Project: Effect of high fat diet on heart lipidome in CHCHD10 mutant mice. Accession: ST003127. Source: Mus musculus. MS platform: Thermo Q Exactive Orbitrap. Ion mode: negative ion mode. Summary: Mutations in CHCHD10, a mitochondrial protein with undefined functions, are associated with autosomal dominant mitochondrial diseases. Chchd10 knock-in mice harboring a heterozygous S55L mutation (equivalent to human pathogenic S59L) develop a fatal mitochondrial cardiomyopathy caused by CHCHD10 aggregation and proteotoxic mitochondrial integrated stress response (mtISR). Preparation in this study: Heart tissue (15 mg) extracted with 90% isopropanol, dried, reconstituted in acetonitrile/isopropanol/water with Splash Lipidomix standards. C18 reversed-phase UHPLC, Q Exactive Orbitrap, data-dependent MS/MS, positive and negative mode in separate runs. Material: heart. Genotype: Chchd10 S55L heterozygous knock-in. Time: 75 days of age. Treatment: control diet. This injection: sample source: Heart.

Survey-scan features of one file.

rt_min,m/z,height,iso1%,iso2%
12.24,837.491,4.2e5,45,13
12.24,827.463,6.6e4,55,40
12.26,854.479,1.7e5,-,-
12.26,905.479,1.3e5,46,13
12.26,922.469,6.4e4,43,-
12.26,973.466,5.4e4,35,-
12.40,843.520,1.9e5,57,19
12.40,846.588,6.4e4,55,14
12.44,574.452,1.2e5,41,-
12.53,852.481,1.4e5,55,-
12.53,915.480,6.0e4,49,21
12.55,920.469,5.9e4,-,-
12.59,869.536,1.1e5,54,18
12.65,383.190,5.6e4,-,-
12.67,538.186,7.4e4,31,-
12.67,470.198,7.2e4,40,-
12.67,461.145,6.0e4,25,52
12.67,473.283,5.8e4,28,-
12.67,402.164,5.4e4,26,34
12.69,949.508,1.6e5,52,14
12.69,966.498,5.9e4,48,-
12.69,1017.497,5.5e4,55,28
12.71,283.265,1.5e5,17,-
12.73,618.478,2.2e5,35,8
12.73,817.504,6.8e4,49,-
12.73,650.950,5.6e4,56,-
12.79,872.547,9.9e4,55,-
12.79,822.530,6.2e4,-,-
12.81,574.452,2.6e5,37,7
12.81,1370.782,1.4e5,74,37
12.81,855.505,1.3e5,83,-
12.85,795.520,2.2e5,46,15
12.93,806.500,2.1e5,45,16
13.02,922.563,3.5e5,60,18
13.04,819.520,6.9e5,54,16
13.04,887.508,9.1e4,55,14
13.04,990.550,6.0e4,72,24
13.06,717.473,7.0e4,47,-
13.08,857.520,3.5e5,48,15
13.10,947.505,1.9e5,51,-
13.10,1015.493,5.5e4,47,-
13.12,845.536,7.5e4,59,20
13.14,1167.703,2.8e5,69,29
13.14,1235.690,5.8e4,-,-
13.18,798.530,8.5e4,53,13
13.20,660.428,1.1e5,35,8
13.20,574.452,6.2e4,41,-
13.24,1151.708,4.3e5,65,23
13.24,907.537,1.1e5,55,18
13.24,719.488,8.3e4,41,-
13.24,634.412,8.3e4,36,-
13.24,1219.695,8.1e4,60,27
13.26,743.489,1.7e5,45,-
13.30,645.511,1.2e5,45,11
13.30,869.536,1.1e5,60,30
13.30,761.547,6.0e4,38,-
13.32,793.504,5.9e4,49,-
13.36,785.497,1.3e5,28,5
13.41,856.515,1.2e5,-,-
13.47,1193.718,5.8e4,69,29
13.49,813.491,1.2e5,50,17
13.49,890.520,5.5e4,53,-
13.51,822.532,3.2e5,50,-
13.51,821.535,1.6e5,-,-
13.57,795.519,4.6e5,48,12
13.57,1177.723,1.1e5,76,26
13.59,1474.829,2.5e5,74,33
13.61,652.457,9.5e4,46,-
13.61,904.512,7.7e4,50,-
13.63,966.549,2.2e5,62,17
13.63,892.533,1.2e5,57,16
13.63,1034.536,7.4e4,53,21
13.63,888.533,6.3e4,58,-
13.65,915.552,1.4e5,-,-
13.65,841.536,7.6e4,63,12
13.65,983.538,5.3e4,-,-
13.67,784.493,2.6e5,-,-
13.67,901.541,1.1e5,55,16
13.67,951.534,5.4e4,65,-
13.73,848.546,6.4e5,53,-
13.73,949.507,1.0e5,-,-
13.75,837.491,2.3e5,46,-
13.75,854.481,1.1e5,-,-
13.75,916.532,1.0e5,59,-
13.75,905.478,8.2e4,40,-
13.79,834.509,1.9e5,49,15
13.81,924.577,7.4e4,58,16
13.83,719.535,2.9e5,45,15
13.83,743.489,8.1e4,54,-
13.83,787.523,5.7e4,59,21
13.85,722.499,9.1e4,38,-
13.89,907.536,4.0e5,56,18
13.95,924.483,1.5e5,51,14
13.95,855.478,1.1e5,-,-
13.95,992.469,7.6e4,41,21
13.95,1544.042,7.6e4,75,44
13.95,923.466,7.1e4,-,-
13.95,869.489,6.6e4,38,-
13.95,810.508,5.3e4,55,-
13.97,856.496,5.2e5,47,10
13.97,969.463,1.0e5,48,25
13.97,870.435,7.2e4,86,-
13.99,825.549,4.2e5,29,-
13.99,907.494,3.2e5,62,14
13.99,829.480,2.0e5,48,34
13.99,975.480,1.4e5,47,-
13.99,901.477,1.4e5,55,20
13.99,897.467,1.0e5,40,35
13.99,941.473,7.0e4,-,-
13.99,1043.466,5.3e4,-,-
14.01,588.467,3.5e5,39,9
14.03,871.550,1.0e5,49,-
14.03,914.456,6.6e4,39,-
14.03,913.454,5.9e4,-,-
14.07,828.481,1.9e5,-,-
14.07,748.513,1.8e5,40,12
14.07,891.479,1.1e5,-,-
14.07,896.468,8.7e4,-,-
14.13,735.522,7.7e4,56,33
14.15,798.529,5.0e5,44,12
14.15,813.538,2.6e5,-,-
14.15,762.540,1.5e5,48,-
14.15,1141.496,5.9e4,-,-
14.17,1095.511,9.4e4,60,-
14.17,950.515,8.6e4,56,-
14.19,1010.535,6.6e5,60,21
14.19,926.531,2.3e5,56,20
14.19,976.529,1.3e5,55,24
14.19,1000.503,1.1e5,65,57
14.19,994.521,8.8e4,73,-
14.19,988.540,8.5e4,95,43
14.19,922.484,7.1e4,66,-
14.21,959.537,5.1e5,49,18
14.21,1004.519,2.8e5,58,28
14.21,932.520,2.7e5,58,45
14.21,814.539,2.6e5,54,-
14.21,1027.525,2.2e5,59,20
14.21,1078.523,1.9e5,66,-
14.21,1072.504,1.8e5,54,-
14.21,1026.509,1.6e5,-,-
14.21,1022.490,1.1e5,74,52
14.21,786.506,9.1e4,66,-
14.21,875.652,8.0e4,-,-
14.21,218.642,7.5e4,-,-
14.21,1146.511,7.2e4,57,-
14.21,1019.495,7.2e4,71,90
14.21,1017.493,6.9e4,-,-
14.21,1090.480,6.5e4,77,49
14.21,1094.494,6.0e4,-,-
14.21,1015.640,6.0e4,54,-
14.22,808.506,2.8e5,28,-
14.22,958.522,2.6e5,-,-
14.22,854.497,1.5e5,-,-
14.22,949.508,1.4e5,-,-
14.22,1140.494,8.1e4,-,-
14.22,1062.503,7.8e4,-,-
14.22,1089.491,6.2e4,-,-
14.28,820.516,9.1e4,39,-
14.30,632.493,1.0e5,54,-
14.30,855.500,7.3e4,-,-
14.30,294.179,6.2e4,-,-
14.32,734.476,2.4e5,43,-
14.32,1129.473,7.2e4,60,-
14.34,795.518,3.2e5,47,-
14.34,1010.481,1.9e5,-,-
14.34,1024.423,9.2e4,80,-
14.34,1078.467,8.3e4,-,-
14.34,998.447,7.7e4,-,-
14.34,1166.991,6.7e4,-,-
14.36,993.493,6.6e5,50,18
14.36,915.478,3.3e5,39,37
14.36,987.477,3.2e5,55,17
14.36,1061.483,2.1e5,52,-
14.36,1055.462,1.5e5,59,29
14.36,977.477,1.3e5,50,-
14.36,214.382,1.1e5,-,-
14.36,983.462,1.1e5,49,64
14.36,956.438,9.9e4,72,-
14.36,999.448,9.2e4,66,35
14.36,248.922,8.5e4,-,-
14.36,634.881,8.4e4,-,-
14.36,1004.466,7.1e4,-,-
14.36,1077.453,6.9e4,-,-
14.36,1016.487,6.0e4,-,-
14.36,958.470,5.3e4,-,-
14.36,1072.453,5.2e4,-,-
14.38,1009.473,1.2e5,-,-
14.38,841.535,1.1e5,-,-
14.38,955.491,8.8e4,-,-
14.38,901.507,7.7e4,-,-
14.38,1123.448,6.4e4,63,-
14.40,793.501,1.6e5,56,-
14.40,892.531,1.1e5,83,-
14.40,1002.448,7.5e4,58,-
14.40,959.442,6.0e4,88,-
14.40,1027.472,5.8e4,-,-
14.40,1079.469,5.2e4,-,-
14.42,878.496,1.1e5,44,-
14.42,1011.484,1.0e5,-,-
14.44,1165.720,6.2e4,-,-
14.46,736.493,3.4e5,47,12
14.46,1014.497,1.2e5,-,-
14.46,473.282,6.8e4,-,-
14.46,309.170,6.2e4,-,-
14.48,1035.483,1.3e5,-,-
14.48,650.949,7.5e4,-,-
14.48,1026.469,6.5e4,-,-
14.50,826.555,2.6e5,42,16
14.50,1003.495,1.1e5,66,-
14.50,1104.483,8.2e4,-,-
14.50,982.453,6.6e4,-,-
14.52,968.512,6.3e5,48,20
14.52,1019.509,4.9e5,60,23
14.52,941.487,2.4e5,-,-
14.52,1013.492,2.2e5,-,-
14.52,967.495,1.9e5,-,-
14.52,768.497,1.6e5,65,-
14.52,1081.480,1.4e5,57,24
14.52,1288.736,9.3e4,64,-
14.52,1050.440,8.4e4,69,-
14.52,220.886,8.3e4,-,-
14.52,1028.466,6.5e4,68,-
14.52,1015.498,6.5e4,-,-
14.52,984.486,6.5e4,-,-
14.52,890.450,6.4e4,-,-
14.52,1024.462,6.2e4,-,-
14.52,1053.442,6.2e4,-,-
14.52,1118.429,5.5e4,75,-
14.54,848.545,2.4e5,51,-
14.54,1036.498,2.0e5,52,-
14.54,1087.496,1.8e5,66,21
14.54,981.505,7.6e4,60,-
14.56,1271.747,2.9e5,73,28
14.56,896.466,1.5e5,42,-
14.56,889.520,8.4e4,58,-
14.56,818.451,6.9e4,-,-
14.56,1105.486,5.9e4,-,-
14.57,797.534,4.5e5,-,-
14.57,828.480,3.8e5,60,-
14.57,845.470,1.7e5,41,12
14.57,1261.718,6.7e4,62,54
14.57,1103.470,5.8e4,-,-
14.57,1149.466,5.5e4,51,-
14.59,910.505,8.1e4,57,-
14.59,764.500,6.5e4,63,51
14.61,842.515,2.2e5,55,15
14.61,924.576,1.5e5,71,21
14.61,799.540,8.0e4,-,-
14.63,909.552,2.9e5,56,16
14.63,791.518,1.3e5,-,-
14.63,759.519,9.4e4,-,-
14.69,446.376,7.1e4,23,-
14.71,918.496,2.4e5,46,-
14.71,804.480,1.0e5,48,-
14.71,891.479,8.8e4,57,44
14.71,693.471,7.5e4,39,-
14.71,963.477,7.3e4,79,-
14.71,986.481,6.5e4,-,-
14.71,1031.464,5.3e4,59,-
14.73,782.498,6.7e5,45,13
14.73,968.564,6.3e4,71,-
14.75,901.506,6.5e5,51,-
14.75,969.492,2.0e5,56,-
14.77,900.576,5.5e5,58,19
14.77,748.514,1.2e5,41,-
14.77,837.551,1.1e5,39,-
14.79,937.524,8.4e4,36,-
14.79,1004.187,6.8e4,143,-
14.81,868.530,3.8e5,64,24
14.81,998.488,1.2e5,59,44
14.81,740.522,8.0e4,-,-
14.81,1066.479,7.7e4,64,-
14.83,817.535,4.1e5,-,-
14.83,790.543,1.6e5,75,-
14.83,1037.488,9.4e4,64,-
14.83,910.515,9.0e4,55,-
14.83,898.485,8.0e4,-,-
14.83,1049.510,7.8e4,-,-
14.83,1071.510,7.4e4,55,-
14.83,930.502,6.7e4,-,-
14.83,1116.492,6.4e4,-,-
14.83,1122.511,6.1e4,-,-
14.85,840.532,6.2e5,-,-
14.85,935.537,3.9e5,-,-
14.85,842.532,3.0e5,43,-
14.85,908.518,2.5e5,-,-
14.85,980.519,2.3e5,75,26
14.85,1003.524,1.9e5,51,30
14.85,1002.509,1.4e5,-,-
14.85,830.496,1.0e5,67,-
14.85,976.505,9.9e4,-,-
14.85,212.643,8.5e4,-,-
14.85,970.516,7.9e4,-,-
14.85,964.539,7.2e4,-,-
14.85,991.639,5.6e4,-,-
14.87,937.533,6.9e4,-,-
14.89,986.535,5.6e5,53,18
14.89,934.521,2.2e5,-,-
14.89,1054.523,1.8e5,70,-
14.89,902.528,1.6e5,-,-
14.89,995.508,1.5e5,50,43
14.89,1070.496,6.0e4,-,-
14.89,850.451,5.5e4,-,-
14.89,1050.513,5.3e4,-,-
14.91,927.522,6.1e5,49,19
14.91,841.535,3.6e5,-,-
14.91,909.519,8.8e4,-,-
14.91,943.495,7.0e4,-,-
14.93,944.510,1.6e5,47,-
14.93,1048.506,1.2e5,-,-
14.95,719.487,4.1e5,45,-
14.95,970.524,7.5e4,72,-
14.95,1063.492,6.4e4,-,-
14.95,820.514,5.6e4,-,-
14.95,879.587,5.3e4,-,-
14.97,895.533,8.4e4,44,-
14.97,695.465,6.8e4,-,-
14.97,711.480,6.7e4,-,-
14.97,1065.493,6.2e4,-,-
14.98,944.563,1.5e5,75,25
14.98,1592.069,1.1e5,95,73
14.98,989.493,7.5e4,-,-
14.98,1012.494,6.3e4,-,-
14.98,1110.290,5.9e4,-,-
15.00,808.549,7.2e4,48,-
15.00,1012.549,5.5e4,58,-
15.02,710.477,1.3e5,-,-
15.02,936.521,7.2e4,-,-
15.02,473.282,5.9e4,-,-
15.02,837.491,5.3e4,66,-
15.04,769.503,5.8e5,44,-
15.04,892.532,2.8e5,45,-
15.04,939.472,1.4e5,-,-
15.04,884.486,1.1e5,62,-
15.04,1542.053,7.0e4,87,63
15.04,1566.056,6.0e4,65,-
15.04,931.438,5.7e4,78,-
15.04,913.459,5.6e4,87,23
15.04,887.460,5.4e4,59,-
15.06,844.466,2.4e5,48,-
15.06,916.465,2.1e5,49,-
15.06,849.505,1.4e5,-,-
15.06,1574.021,1.4e5,92,55
15.06,870.470,1.4e5,-,-
15.06,1007.459,7.5e4,51,-
15.06,1058.458,7.0e4,42,-
15.06,1596.001,6.0e4,107,58
15.06,1052.440,5.6e4,-,-
15.08,790.502,6.7e5,51,20
15.08,871.486,6.0e5,46,15
15.08,922.483,4.6e5,57,18
15.08,543.438,3.9e5,46,12
15.08,526.447,3.4e5,52,11
15.08,990.468,1.4e5,55,-
15.08,516.418,1.4e5,44,34
15.08,960.523,8.3e4,-,-
15.08,906.468,7.9e4,53,-
15.08,814.519,7.8e4,45,70
15.08,786.449,6.5e4,-,-
15.08,973.442,5.5e4,84,-
15.08,956.462,5.4e4,-,-
15.08,933.453,5.3e4,-,-
15.08,900.491,5.3e4,-,-
15.10,984.454,1.3e5,58,22
15.10,938.457,9.9e4,-,-
15.10,764.524,9.3e4,48,-
15.10,940.476,8.2e4,49,-
15.10,934.438,8.1e4,58,54
15.10,765.577,7.9e4,52,-
15.10,912.453,7.8e4,-,-
15.10,1002.425,6.3e4,-,-
15.12,780.480,1.6e5,48,-
15.12,813.490,1.1e5,-,-
15.12,750.540,8.1e4,34,-
15.14,871.534,7.3e4,43,-
15.14,812.485,5.9e4,-,-
15.14,843.478,5.8e4,-,-
15.16,795.518,2.0e5,55,-
15.16,893.562,9.2e4,-,-
15.16,848.467,7.6e4,47,-
15.20,804.480,3.3e5,41,25
15.20,821.471,1.2e5,41,-
15.22,901.508,1.2e5,49,30
15.24,1518.051,1.3e5,76,40
15.24,744.497,8.7e4,-,-
15.24,1025.510,8.2e4,-,-
15.26,784.513,5.6e5,-,-
15.26,900.576,2.6e5,-,-
15.26,969.495,7.8e4,-,-
15.26,954.506,6.8e4,-,-
15.26,1041.493,6.1e4,-,-
15.28,962.535,6.7e5,50,-
15.28,910.519,3.2e5,-,-
15.28,1566.965,1.1e5,-,-
15.28,1568.067,1.1e5,87,-
15.28,1014.498,1.0e5,-,-
15.28,1092.493,8.1e4,33,-
15.28,947.521,7.6e4,39,-
15.28,739.504,7.1e4,-,-
15.28,1042.482,6.7e4,-,-
